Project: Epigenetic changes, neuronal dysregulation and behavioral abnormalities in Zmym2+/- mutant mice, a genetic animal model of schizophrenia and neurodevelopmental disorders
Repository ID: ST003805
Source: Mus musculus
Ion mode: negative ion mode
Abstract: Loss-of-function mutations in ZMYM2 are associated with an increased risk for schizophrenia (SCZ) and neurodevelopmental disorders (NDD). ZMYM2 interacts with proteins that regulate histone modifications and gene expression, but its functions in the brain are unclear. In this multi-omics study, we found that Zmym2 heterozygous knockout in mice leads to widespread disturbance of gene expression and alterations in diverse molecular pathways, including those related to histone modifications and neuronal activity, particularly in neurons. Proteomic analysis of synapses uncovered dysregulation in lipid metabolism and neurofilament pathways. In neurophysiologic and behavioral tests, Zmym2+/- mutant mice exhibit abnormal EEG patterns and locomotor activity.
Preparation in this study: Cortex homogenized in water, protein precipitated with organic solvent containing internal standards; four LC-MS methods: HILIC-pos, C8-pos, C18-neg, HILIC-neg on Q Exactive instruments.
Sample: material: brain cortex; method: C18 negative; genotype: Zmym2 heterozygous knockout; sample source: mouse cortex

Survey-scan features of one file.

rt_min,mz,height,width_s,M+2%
0.56,197.852,4.6e5,3,-
0.56,341.887,4.6e5,2,19
0.56,147.921,3.5e5,3,-
0.56,279.911,3.3e5,3,-
0.56,322.916,3.1e5,3,-
0.56,244.897,7.1e5,3,-
0.56,149.937,4.5e5,3,-
0.56,198.904,3.4e5,3,-
0.56,195.855,3.3e5,3,-
0.58,259.078,7.5e5,2,14
0.58,186.970,3.7e5,2,-
0.59,226.966,1.9e6,2,12
0.59,230.075,4.3e5,2,-
0.59,162.940,3.2e5,2,-
0.59,324.092,3.1e5,2,-
0.59,225.099,1.6e6,4,11
0.59,294.953,8.5e5,2,14
0.59,378.915,7.1e5,2,19
0.59,140.980,4.4e5,3,-
0.59,164.947,4.3e5,2,-
0.59,240.981,3.8e5,2,-
0.59,362.941,3.6e5,2,-
0.60,394.889,6.0e5,2,25
0.60,310.927,5.5e5,2,-
0.60,186.929,5.4e5,2,-
0.60,254.917,3.5e5,3,-
0.60,293.086,3.3e5,4,-
0.60,241.091,1.8e6,4,-
0.60,307.102,9.1e5,4,-
0.60,270.890,6.8e5,5,-
0.60,349.060,3.8e5,3,-
0.60,349.911,3.5e5,2,-
0.60,330.906,3.4e5,3,-
0.60,202.903,3.3e5,6,-
0.60,281.073,3.2e5,4,-
0.60,197.963,3.2e5,2,-
0.61,173.104,2.5e6,5,-
0.61,131.082,1.2e6,5,-
0.61,145.949,9.0e5,6,-
0.61,286.864,6.2e5,6,-
0.61,448.995,6.1e5,3,-
0.61,365.034,6.0e5,4,-
0.61,384.935,5.7e5,4,-
0.61,365.885,4.9e5,4,-
0.61,297.898,4.0e5,4,-
0.61,281.924,4.0e5,3,-
0.61,393.040,3.7e5,4,-
0.61,516.982,3.7e5,3,-
0.61,297.047,3.3e5,4,-
0.61,229.059,9.0e5,4,-
0.61,381.008,4.9e5,4,-
0.61,464.969,4.4e5,4,-
0.61,433.021,4.2e5,3,-
0.61,600.943,3.8e5,4,-
0.62,316.947,2.3e6,5,-
0.62,468.896,9.7e5,4,-
0.62,704.806,6.0e5,4,-
0.62,620.844,5.2e5,4,-
0.62,477.001,4.0e5,4,-
0.62,616.917,3.4e5,4,-
0.62,684.905,3.3e5,4,-
0.62,346.880,3.1e5,5,-
0.62,400.908,2.0e6,5,-
0.62,636.818,1.4e6,4,-
0.62,788.767,5.9e5,4,-
0.62,532.956,4.6e5,4,-
0.62,486.868,4.4e5,5,-
0.62,536.883,3.7e5,4,-
0.62,638.817,3.4e5,4,-
0.62,560.962,3.2e5,4,-
0.62,257.065,5.0e5,5,-
0.62,722.778,4.4e5,4,-
0.62,409.014,3.3e5,4,-
0.62,492.975,3.3e5,4,-
0.63,552.857,1.5e6,4,-
0.63,263.097,6.6e5,5,-
0.63,330.963,6.2e5,4,-
0.63,804.741,1.2e6,4,38
0.63,734.795,6.7e5,4,-
0.64,666.808,1.4e6,4,29
0.64,566.872,6.5e5,4,-
0.64,736.754,2.4e6,4,37
0.64,720.780,1.4e6,4,-
0.64,754.726,1.3e6,4,23
0.64,750.770,1.1e6,4,46
0.64,650.834,7.2e5,4,-
0.64,834.731,5.9e5,3,-
0.64,596.861,5.7e5,3,-
0.64,818.757,4.9e5,4,-
0.64,482.911,4.0e5,4,-
0.65,652.792,2.9e6,4,29
0.65,514.859,2.5e6,4,28
0.65,346.937,1.9e6,4,7
0.65,430.898,1.8e6,4,17
0.65,130.957,1.6e6,2,-
0.65,820.715,1.4e6,4,51
0.65,498.885,1.4e6,4,17
0.65,766.744,1.3e6,3,-
0.65,528.875,7.6e5,3,-
0.65,628.810,7.0e5,3,-
0.65,376.926,6.7e5,3,-
0.65,460.888,6.4e5,3,-
0.65,512.900,5.2e5,3,-
0.65,360.953,3.8e5,3,-
0.65,772.699,3.4e5,3,-
0.65,598.820,2.5e6,3,28
0.65,582.846,1.5e6,4,24
0.65,836.689,1.2e6,3,56
0.65,414.924,7.2e5,4,-
0.65,768.741,5.8e5,3,-
0.65,392.900,4.8e5,3,-
0.65,604.775,4.1e5,3,-
0.65,292.965,4.0e5,3,-
0.65,644.784,3.5e5,2,-
0.65,764.786,3.3e5,2,-
0.65,308.939,3.3e5,3,-
0.66,752.728,2.8e6,4,-
0.66,278.950,2.8e6,4,-
0.66,378.885,2.6e6,3,22
0.66,294.923,2.6e6,3,15
0.66,614.794,2.5e6,3,35
0.66,768.702,2.2e6,3,58
0.66,462.846,1.9e6,3,-
0.66,682.782,1.8e6,4,33
0.66,698.756,1.6e6,3,-
0.66,262.976,1.5e6,5,-
0.66,630.768,1.3e6,3,-
0.66,194.988,9.7e5,4,-
0.66,612.836,8.6e5,3,-
0.66,696.798,6.0e5,3,-
0.66,632.766,5.5e5,3,-
0.66,444.914,5.4e5,3,-
0.66,634.725,4.6e5,2,-
0.66,680.824,4.6e5,3,-
0.66,712.772,4.2e5,3,-
0.66,780.759,3.8e5,3,-
0.66,446.872,2.5e6,3,23
0.66,546.807,2.0e6,3,39
0.66,534.789,1.9e6,4,20
0.66,700.714,1.9e6,3,50
0.66,310.897,1.1e6,3,-
0.66,782.718,9.2e5,3,54
0.66,544.848,8.0e5,3,-
0.66,700.754,7.5e5,3,-
0.66,714.730,7.3e5,3,-
0.66,478.820,5.9e5,2,-
0.66,560.823,5.0e5,3,-
0.66,798.691,4.9e5,2,-
0.66,716.726,3.7e5,3,-
0.66,520.814,3.5e5,3,-
0.66,142.975,1.7e6,3,-
0.66,548.765,1.7e6,3,-
0.66,434.854,1.6e6,4,-
0.66,784.676,1.1e6,3,55
0.66,210.962,8.6e5,4,-
0.66,632.727,8.5e5,3,-
0.66,198.945,5.5e5,4,-
0.66,476.861,4.8e5,3,-
0.66,716.689,4.2e5,2,-
0.66,688.737,3.5e5,3,-
0.67,212.920,2.7e6,3,-
0.67,464.804,2.1e6,3,36
0.67,394.859,1.0e6,2,-
0.67,550.763,7.9e5,2,-
0.67,562.781,5.7e5,3,-
0.67,464.843,5.4e5,3,-
0.67,503.929,4.9e5,1,-
0.67,214.919,4.8e5,3,-
0.67,533.792,4.2e5,3,-
0.67,302.838,3.1e5,5,-
0.67,421.927,2.8e6,1,-
0.67,405.953,2.8e6,1,-
0.67,337.966,2.5e6,1,-
0.67,573.875,2.3e6,1,-
0.67,489.914,2.2e6,1,-
0.67,321.992,2.1e6,1,-
0.67,505.888,2.0e6,1,36
0.67,657.837,1.9e6,1,39
0.67,589.849,1.6e6,1,-
0.67,557.901,1.5e6,1,24
0.67,741.798,1.4e6,1,-
0.67,641.862,1.4e6,1,-
0.67,725.824,1.3e6,2,-
0.67,353.940,1.3e6,1,-
0.67,673.811,1.3e6,1,-
0.67,473.940,1.3e6,1,-
0.67,254.004,1.1e6,1,-
0.67,389.979,1.1e6,1,-
0.67,437.901,1.1e6,1,-
0.67,809.786,9.1e5,1,-
0.67,238.030,8.8e5,1,-
0.67,521.862,8.0e5,1,-
0.67,306.018,7.8e5,1,-
0.67,825.760,7.2e5,1,-
0.67,757.772,7.2e5,1,-
0.67,793.811,6.7e5,1,-
0.67,423.925,6.6e5,2,-
0.67,709.850,6.6e5,2,-
0.67,541.927,6.3e5,1,-
0.67,625.888,6.2e5,2,-
0.67,587.890,6.2e5,1,-
0.67,743.796,6.1e5,1,-
0.67,575.873,6.0e5,1,-
0.67,591.847,5.9e5,1,-
0.67,435.943,5.5e5,1,-
0.67,605.823,5.5e5,1,-
0.67,739.840,5.2e5,1,-
0.67,491.912,5.1e5,1,-
0.67,727.823,4.9e5,1,-
0.67,419.969,4.8e5,1,-
0.67,655.878,4.7e5,1,-
0.67,571.917,4.7e5,1,-
0.67,675.809,4.5e5,1,-
0.67,643.861,4.5e5,1,-
0.67,671.851,4.3e5,1,-
0.67,827.759,4.3e5,1,-
0.67,759.770,4.3e5,1,-
0.67,519.903,4.2e5,1,-
0.67,755.813,4.0e5,1,-
0.67,339.963,3.8e5,1,-
0.67,603.864,3.7e5,1,-
0.67,407.951,3.6e5,2,-
0.67,841.734,3.3e5,1,-
0.67,478.984,3.0e5,1,-
0.68,194.103,8.3e5,1,-
0.68,269.978,4.5e5,1,-
0.68,206.103,4.1e5,2,-
0.68,562.945,3.9e5,1,-
0.68,243.075,3.8e5,1,-
0.68,449.933,2.5e6,1,-
0.68,242.078,1.8e6,2,-
0.68,282.010,1.6e6,1,-
0.68,227.101,1.0e6,1,-
0.68,288.083,3.2e5,3,-
0.69,156.028,2.0e6,1,-
0.69,112.051,1.5e6,2,-
0.69,241.092,1.4e6,1,-
0.69,383.049,1.2e6,2,-
0.69,207.999,9.3e5,1,-
0.69,551.099,8.3e5,1,-
0.69,257.065,6.6e5,1,-
0.69,172.001,4.1e5,1,-
0.69,172.957,3.4e5,2,-
0.69,154.947,3.1e5,2,-
0.69,273.060,3.0e6,1,-
0.69,230.039,2.7e6,1,-
0.69,324.036,2.6e6,1,-
0.69,308.063,2.4e6,1,-
0.69,254.088,1.5e6,1,-
0.69,268.103,1.4e6,1,-
0.69,271.103,1.2e6,1,-
0.69,316.085,1.0e6,1,-
0.69,478.060,7.9e5,1,-
0.69,289.115,6.4e5,2,-
0.69,649.100,5.6e5,1,-
0.69,533.104,5.1e5,2,-
0.69,280.103,4.8e5,2,-
0.69,463.036,4.0e5,1,-
0.69,189.067,3.7e5,1,-
0.69,302.100,3.2e5,2,-
0.70,271.081,3.0e6,1,-
0.70,305.068,2.7e6,3,-
0.70,328.127,2.7e6,2,-
0.70,293.032,2.6e6,1,-
0.70,308.032,2.5e6,1,-
0.70,315.071,2.4e6,1,-
0.70,261.131,2.0e6,1,-
0.70,402.150,2.0e6,1,-
0.70,276.131,1.5e6,1,-
0.70,309.046,1.3e6,1,-
0.70,286.081,1.3e6,2,-
0.70,173.093,1.3e6,1,-
0.70,590.266,1.2e6,1,-
0.70,575.266,1.2e6,1,-
0.70,109.041,1.1e6,1,-
0.70,154.062,1.0e6,1,-
0.70,241.059,1.0e6,2,-
0.70,334.125,1.0e6,2,-
0.70,189.088,9.7e5,1,-
0.70,174.088,9.5e5,1,-
0.70,444.197,8.1e5,1,-
0.70,392.201,7.7e5,1,-
0.70,113.035,7.7e5,1,-
0.70,101.072,7.5e5,1,-
0.70,383.114,7.1e5,2,-
0.70,155.046,6.9e5,1,-
0.70,633.122,6.6e5,3,-
0.70,321.130,6.3e5,1,-
0.70,266.088,6.0e5,2,-
0.70,258.038,3.7e5,1,-
0.70,221.060,3.6e5,2,-
0.70,287.008,3.0e6,1,-
0.70,293.042,2.7e6,1,-
0.70,281.030,2.2e6,1,-
0.70,302.982,2.0e6,1,-
0.70,585.216,1.7e6,1,-
0.70,275.124,1.7e6,2,-
0.70,309.016,1.6e6,1,-
0.70,779.354,1.6e6,1,-
0.70,239.016,9.4e5,2,-
0.70,454.147,7.9e5,1,-
0.70,543.169,7.0e5,1,-
0.70,320.075,6.9e5,2,-
0.70,72.993,4.7e5,1,-
0.70,296.037,4.0e5,5,-
0.70,98.956,3.6e5,1,-
0.70,302.064,3.3e5,1,-
0.71,569.211,2.8e6,1,-
0.71,261.072,2.6e6,2,-
0.71,527.164,2.1e6,1,-
0.71,448.092,2.0e6,1,-
0.71,386.146,1.8e6,1,-
0.71,255.076,1.7e6,1,-
0.71,270.076,1.2e6,2,-
0.71,329.111,1.2e6,2,-
0.71,189.051,1.1e6,1,-
0.71,438.142,1.1e6,1,-
0.71,229.082,1.1e6,1,-
0.71,287.064,1.0e6,2,-
0.71,459.139,9.5e5,1,-
0.71,242.051,8.5e5,2,-
0.71,233.077,8.4e5,2,-
0.71,181.028,8.3e5,2,-
0.71,203.067,7.7e5,2,-
0.71,117.019,7.7e5,1,-
0.71,710.230,7.4e5,1,-
0.71,161.045,6.8e5,3,-
0.71,288.974,6.7e5,1,-
0.71,231.098,5.9e5,2,-
0.71,621.208,5.4e5,1,-
0.71,272.999,5.4e5,1,-
0.71,215.032,5.3e5,1,-
0.71,405.040,5.2e5,4,-
0.71,252.065,4.9e5,2,-
0.71,292.115,4.0e5,2,-
0.71,146.283,3.9e5,2,-
0.71,579.160,3.8e5,1,-
0.71,326.109,3.4e5,3,-
0.71,380.091,2.6e6,2,-
0.71,466.122,2.2e6,3,-
0.71,563.156,1.7e6,1,-
0.71,346.986,1.7e6,4,-
0.71,550.094,1.4e6,4,-
0.71,652.179,1.1e6,1,-
0.71,767.244,1.0e6,1,-
0.71,694.226,1.0e6,1,-
0.71,507.149,1.0e6,2,-
0.71,521.109,9.7e5,2,-
0.71,777.194,8.8e5,1,-
0.71,160.061,8.6e5,2,-
0.71,381.109,7.9e5,2,-
0.71,239.077,7.9e5,3,-
0.71,186.970,7.8e5,3,-
0.71,819.241,7.5e5,2,-
0.71,615.152,6.9e5,2,-
0.71,322.044,6.5e5,2,-
0.71,537.005,6.4e5,1,-
0.71,394.102,5.8e5,2,-
0.71,436.112,5.2e5,2,-
0.71,368.058,3.5e5,3,-
0.72,761.189,1.9e6,2,17
0.72,646.124,1.9e6,2,-
0.72,771.139,1.5e6,2,-
0.72,386.130,1.0e6,2,-
0.72,390.041,8.7e5,3,-
0.72,304.070,7.3e5,3,-
0.72,740.168,7.0e5,2,-
0.72,250.020,6.5e5,3,-
0.72,293.099,6.2e5,3,-
0.72,81.953,5.5e5,3,-
0.72,461.008,5.4e5,3,-
0.72,737.160,4.9e5,3,-
0.72,612.113,4.7e5,3,-
0.72,559.098,4.3e5,3,-
0.72,829.191,4.0e5,1,-
0.72,181.984,3.2e5,3,-
0.72,115.040,3.1e5,3,-
0.72,446.958,3.1e5,3,-
0.72,106.981,1.8e6,3,-
0.72,114.056,1.0e6,3,-
0.72,358.032,4.4e5,3,-
0.72,125.004,2.1e6,4,-
0.72,813.186,1.5e6,2,-
0.72,603.071,6.7e5,3,-
0.72,260.088,5.1e5,3,-
0.72,302.073,4.7e5,4,-
0.72,181.071,3.3e5,4,-
0.72,206.960,3.2e5,3,-
0.73,515.054,2.4e6,3,-
0.73,133.027,1.1e6,3,-
0.73,127.006,6.9e5,3,-
0.73,698.120,6.3e5,3,-
0.73,815.183,5.1e5,2,-
0.73,728.086,4.9e5,3,-
0.73,245.971,4.2e5,3,-
0.73,385.103,3.9e5,2,-
0.73,765.084,2.8e6,2,28
0.73,557.102,2.1e6,3,-
0.73,274.104,1.7e6,3,-
0.73,279.083,8.2e5,2,-
